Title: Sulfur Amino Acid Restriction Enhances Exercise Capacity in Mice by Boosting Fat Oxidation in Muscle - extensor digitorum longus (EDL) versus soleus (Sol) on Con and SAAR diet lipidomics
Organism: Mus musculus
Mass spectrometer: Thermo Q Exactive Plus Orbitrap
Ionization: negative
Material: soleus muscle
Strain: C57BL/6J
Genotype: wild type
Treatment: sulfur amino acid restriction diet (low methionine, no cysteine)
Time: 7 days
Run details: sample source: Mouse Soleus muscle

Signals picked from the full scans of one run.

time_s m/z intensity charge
806 317.124 2.9e4 -
806 815.604 2.7e4 -
808 585.503 5.0e4 -
808 826.560 4.7e4 -
808 615.442 4.6e4 -
808 565.556 4.2e4 -
808 789.636 3.4e4 -
808 265.849 3.0e4 -
808 397.225 3.0e4 -
808 229.969 2.9e4 -
808 245.984 2.7e4 -
809 522.358 9.5e4 1
809 874.563 6.5e4 -
809 816.531 3.5e4 -
811 922.577 5.8e4 -
811 724.620 4.9e4 -
811 601.426 4.3e4 -
811 758.961 4.0e4 -
811 646.954 3.9e4 -
811 468.306 2.7e4 -
812 766.516 1.3e5 1
812 220.147 1.1e5 -
812 677.610 6.0e4 -
812 331.140 4.1e4 -
812 758.948 3.9e4 -
812 449.254 3.9e4 -
812 341.270 2.9e4 -
812 675.990 2.6e4 -
813 788.545 1.6e5 1
813 842.581 1.3e5 -
813 639.443 9.3e4 -
813 593.551 8.5e4 -
813 775.551 7.6e4 1
813 772.622 7.5e4 -
813 769.646 7.5e4 -
813 954.566 7.2e4 -
813 737.676 6.8e4 -
813 848.516 4.9e4 -
813 716.524 4.1e4 -
813 688.967 3.3e4 -
813 232.975 3.3e4 -
813 363.252 3.1e4 -
815 627.442 9.5e4 1
815 689.965 4.5e4 -
815 656.424 4.2e4 -
815 451.416 3.9e4 -
815 419.240 3.2e4 -
815 384.357 3.1e4 -
815 633.584 2.8e4 -
816 876.576 1.6e5 1
816 896.542 4.9e4 -
816 924.576 4.7e4 -
816 835.506 4.3e4 -
816 297.135 3.1e4 -
818 676.280 2.0e5 1
818 409.311 1.6e5 1
818 733.602 1.4e5 1
818 709.432 9.5e4 1
818 938.592 6.1e4 -
818 781.587 5.8e4 -
818 312.291 5.7e4 -
818 754.668 5.1e4 -
818 828.575 4.3e4 -
818 250.054 4.0e4 -
818 234.158 3.4e4 -
818 397.226 3.2e4 -
818 379.156 2.8e4 -
819 383.353 1.3e5 -
819 810.505 1.2e5 1
819 655.421 1.1e5 -
819 736.495 4.8e4 -
819 421.204 4.4e4 -
819 267.144 3.1e4 -
819 712.611 3.1e4 -
819 459.230 2.7e4 -
820 844.469 1.4e5 1
820 563.541 1.4e5 1
820 950.515 1.1e5 1
820 886.503 5.0e4 -
820 551.504 4.4e4 -
820 403.264 4.0e4 -
820 734.311 3.3e4 -
820 710.595 3.1e4 -
820 423.112 2.7e4 -
822 871.484 7.1e4 -
822 289.129 3.7e4 -
823 738.510 1.8e5 1
823 407.390 9.3e4 -
823 411.158 6.3e4 -
823 707.620 5.3e4 -
823 403.321 4.1e4 -
825 778.560 1.3e5 -
825 577.447 1.2e5 1
825 532.380 9.7e4 -
825 773.670 6.6e4 -
825 735.269 5.1e4 -
825 697.590 4.8e4 -
825 463.284 4.6e4 -
825 649.553 4.4e4 -
825 489.250 3.5e4 -
